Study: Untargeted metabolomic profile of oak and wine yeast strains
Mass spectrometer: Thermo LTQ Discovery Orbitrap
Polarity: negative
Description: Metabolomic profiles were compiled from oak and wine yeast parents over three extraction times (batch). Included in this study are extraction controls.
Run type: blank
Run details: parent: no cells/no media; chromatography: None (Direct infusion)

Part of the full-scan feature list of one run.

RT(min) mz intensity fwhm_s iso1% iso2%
0.37 164.039 1.1e5 6 - -
0.37 326.564 8.2e4 5 - -
0.37 164.031 6.5e4 4 - -
0.37 78.967 3.4e4 8 - -
0.37 81.635 2.5e4 5 - -
0.38 326.532 9.9e4 4 - -
0.38 164.059 9.8e4 7 - -
0.38 72.889 5.1e4 5 - -
0.38 116.963 4.9e4 16 - -
0.38 72.888 4.9e4 5 - -
0.38 699.438 3.9e4 8 - -
0.38 83.048 2.7e4 8 - -
0.39 72.902 5.8e4 4 - -
0.39 788.458 5.3e4 26 - -
0.39 163.990 5.0e4 4 - -
0.39 183.026 5.0e4 7 - -
0.39 163.944 3.9e4 3 - -
0.39 260.881 3.7e4 3 - -
0.39 72.968 3.5e4 2 - -
0.39 656.020 3.5e5 3 - -
0.39 655.837 8.8e4 2 - -
0.39 72.950 7.3e4 17 - -
0.39 195.863 6.6e4 8 - -
0.39 302.927 5.7e4 5 - -
0.39 72.956 5.2e4 6 - -
0.39 292.954 4.1e4 8 - -
0.40 656.129 2.7e5 6 119 -
0.40 656.775 6.9e4 3 - -
0.40 699.443 5.0e4 4 - -
0.40 163.971 4.6e4 5 - -
0.40 72.900 4.4e4 6 - -
0.40 72.899 4.0e4 5 - -
0.40 72.868 2.8e4 4 - -
0.40 258.894 2.7e4 2 - -
0.41 137.028 1.4e6 12 - -
0.41 656.167 3.8e5 3 - -
0.41 163.956 4.1e4 2 - -
0.41 257.053 3.9e4 15 - -
0.42 656.351 4.1e5 4 - -
0.42 164.082 1.1e5 8 - -
0.42 164.117 7.1e4 7 - -
0.42 200.946 5.0e4 18 - -
0.42 164.168 4.0e4 7 - -
0.43 656.607 4.6e5 5 - -
0.43 164.139 7.6e4 6 - -
0.43 164.100 7.2e4 3 - -
0.43 164.176 5.5e4 4 - -
0.43 72.958 3.9e4 4 - -
0.43 72.970 2.7e4 4 - -
0.43 656.428 5.1e5 4 64 -
0.43 656.524 3.8e5 6 63 -
0.43 164.118 1.1e5 3 - -
0.43 164.126 9.5e4 2 - -
0.43 164.079 8.1e4 4 - -
0.43 72.940 7.3e4 3 - -
0.43 206.912 3.1e4 6 - -
0.44 656.937 2.0e5 3 - -
0.44 656.704 1.6e5 4 - -
0.44 326.576 1.2e5 6 - -
0.44 164.158 6.8e4 3 - -
0.44 72.973 4.0e4 4 - -
0.44 448.275 3.7e4 6 - -
0.44 298.914 3.1e4 5 - -
0.45 164.162 5.6e4 4 - -
0.45 326.581 5.0e4 10 - -
0.45 72.968 4.2e4 4 - -
0.45 398.874 2.8e4 3 - -
0.46 656.238 2.9e5 7 - -
0.46 72.949 7.7e4 7 - -
0.46 195.856 7.2e4 15 - -
0.46 72.914 4.7e4 10 - -
0.47 656.142 5.2e5 4 48 -
0.47 338.861 3.0e4 3 - -
0.47 219.067 2.5e4 4 - -
0.47 326.528 1.8e5 4 - -
0.47 655.732 1.7e5 5 - -
0.47 655.824 1.5e5 4 - -
0.47 655.685 1.4e5 3 - -
0.47 163.989 1.2e5 1 - -
0.47 72.889 6.6e4 5 - -
0.47 72.877 5.9e4 4 - -
0.47 225.008 4.2e4 12 - -
0.47 164.005 3.6e4 2 - -
0.47 163.920 3.3e4 2 - -
0.48 656.092 3.9e5 6 - -
0.48 326.555 1.8e5 10 - -
0.48 164.031 9.4e4 3 - -
0.48 163.955 8.9e4 5 - -
0.48 72.867 7.3e4 2 - -
0.48 72.915 6.4e4 13 - -
0.48 260.880 4.1e4 3 - -
0.48 197.066 2.7e4 3 - -
0.48 270.882 2.4e4 6 - -
0.49 656.226 3.8e5 11 - -
0.49 656.665 2.4e5 3 - -
0.49 164.130 7.6e4 8 - -
0.49 485.706 4.3e4 6 - -
0.49 72.959 4.0e4 6 - -
0.49 282.252 2.6e4 3 - -
0.50 656.357 2.5e5 4 - -
0.50 164.055 8.0e4 10 - -
0.50 72.933 6.4e4 6 - -
0.50 367.217 5.0e4 7 - -
0.51 656.268 3.7e5 3 - -
0.51 656.398 1.5e5 4 - -
0.51 164.075 1.2e5 7 - -
0.51 72.937 5.5e4 2 - -
0.51 336.899 4.6e4 6 - -
0.51 400.870 3.4e4 5 - -
0.52 656.609 2.0e5 3 - -
0.52 164.091 1.0e5 4 - -
0.52 326.572 6.8e4 7 - -
0.52 656.836 6.3e4 2 - -
0.53 655.788 2.5e5 4 - -
0.53 326.539 2.0e5 2 - -
0.53 138.028 9.0e4 28 - -
0.53 72.893 6.9e4 7 - -
0.53 655.495 5.3e4 5 - -
0.53 72.863 4.3e4 5 - -
0.53 144.976 3.4e4 10 - -
0.54 656.154 4.3e5 5 - -
0.54 656.174 3.9e5 5 - -
0.54 326.519 9.4e4 5 - -
0.54 321.063 3.0e4 5 - -
0.54 118.943 3.0e4 8 - -
0.55 655.875 3.6e5 3 - -
0.55 655.943 2.7e5 5 138 -
0.55 655.910 2.3e5 4 - -
0.55 164.001 1.3e5 4 - -
0.55 72.881 7.9e4 3 - -
0.55 163.983 6.2e4 6 - -
0.55 72.880 5.8e4 4 - -
0.55 163.962 5.8e4 5 - -
0.55 72.884 5.4e4 12 - -
0.55 72.873 4.1e4 5 - -
0.55 656.020 4.4e5 7 - -
0.55 164.013 9.0e4 5 - -
0.55 163.996 7.0e4 3 - -
0.55 72.878 6.6e4 4 - -
0.56 164.064 8.9e4 3 - -
0.56 72.918 7.2e4 4 - -
0.56 914.754 4.5e4 3 - -
0.56 219.068 2.8e4 3 - -
0.57 656.448 3.6e5 4 - -
0.57 164.115 8.5e4 2 - -
0.57 164.119 8.2e4 3 - -
0.57 72.888 6.6e4 10 - -
0.57 164.109 5.9e4 2 - -
0.57 292.954 3.9e4 5 - -
0.58 656.624 1.9e5 2 - -
0.58 656.668 1.5e5 2 - -
0.58 656.716 1.0e5 3 - -
0.58 164.151 5.8e4 9 - -
0.58 72.948 5.1e4 5 - -
0.58 72.941 4.7e4 4 - -
0.58 78.967 3.7e4 6 - -
0.58 321.211 3.2e4 6 - -
0.59 656.350 2.3e5 3 - -
0.59 655.857 2.0e5 5 - -
0.59 164.104 8.3e4 9 - -
0.59 269.249 3.3e4 8 - -
0.59 656.255 2.5e5 3 - -
0.59 656.777 1.2e5 6 - -
0.59 298.914 3.5e4 6 - -
0.59 197.070 2.9e4 4 - -
0.59 157.064 2.5e4 5 - -
0.60 656.047 4.9e5 4 - -
0.60 164.030 1.1e5 3 - -
0.60 679.286 5.7e4 4 - -
0.60 72.912 5.1e4 3 - -
0.60 192.995 3.1e4 10 - -
0.61 656.142 2.8e5 6 - -
0.61 163.973 8.4e4 3 - -
0.61 72.894 5.3e4 13 - -
0.61 195.850 3.5e4 9 - -
0.61 72.858 3.0e4 6 - -
0.61 197.168 2.5e4 2 - -
0.62 655.996 3.6e5 4 - -
0.62 163.984 9.0e4 2 - -
0.62 420.856 4.3e4 4 - -
0.62 657.089 3.2e4 4 - -
0.62 321.050 2.6e4 3 - -
0.64 656.468 5.4e5 5 - -
0.64 164.143 1.1e5 5 - -
0.64 164.098 9.8e4 6 - -
0.64 164.131 8.7e4 5 - -
0.64 72.936 6.8e4 8 - -
0.64 72.955 5.0e4 6 - -
0.64 156.945 3.9e4 25 - -
0.64 656.599 4.6e5 1 - -
0.64 656.418 4.0e5 4 - -
0.64 164.157 1.0e5 6 - -
0.64 164.137 1.0e5 3 - -
0.64 656.751 9.4e4 7 - -
0.64 164.125 7.2e4 4 - -
0.64 164.109 7.1e4 3 - -
0.64 164.165 6.5e4 4 - -
0.64 72.941 5.9e4 4 - -
0.64 72.959 5.1e4 4 - -
0.64 83.048 3.1e4 4 - -
0.65 656.313 4.1e5 3 - -
0.65 164.045 1.1e5 2 - -
0.65 72.960 4.3e4 3 - -
0.65 241.218 2.7e4 8 - -
0.66 164.058 1.3e5 3 - -
0.67 655.902 2.0e5 4 - -
0.67 164.006 1.2e5 4 - -
0.67 655.658 9.5e4 2 - -
0.67 72.894 6.6e4 6 - -
0.68 656.592 1.5e5 3 - -
0.68 164.086 1.1e5 6 - -
0.68 326.582 6.5e4 3 - -
0.68 164.139 6.0e4 2 - -
0.68 656.791 5.7e4 2 - -
0.68 72.918 5.3e4 3 - -
0.68 195.862 5.2e4 7 - -
0.68 72.948 4.7e4 5 - -
0.68 216.919 2.8e4 2 - -
0.68 656.710 2.8e5 2 - -
0.68 164.113 9.9e4 4 - -
0.68 656.853 9.6e4 2 - -
0.68 72.937 6.2e4 6 - -
0.68 164.176 4.5e4 5 - -
0.68 164.186 3.5e4 5 - -
0.69 656.290 3.8e5 6 - -
0.70 72.903 5.9e4 3 - -
0.70 182.932 2.9e4 2 - -
0.71 655.578 1.4e5 3 - -
0.71 192.904 4.2e4 5 - -
0.71 354.868 3.1e4 2 - -
0.72 164.013 7.0e4 5 - -
0.72 656.637 1.5e5 2 - -
0.72 72.941 7.1e4 4 - -
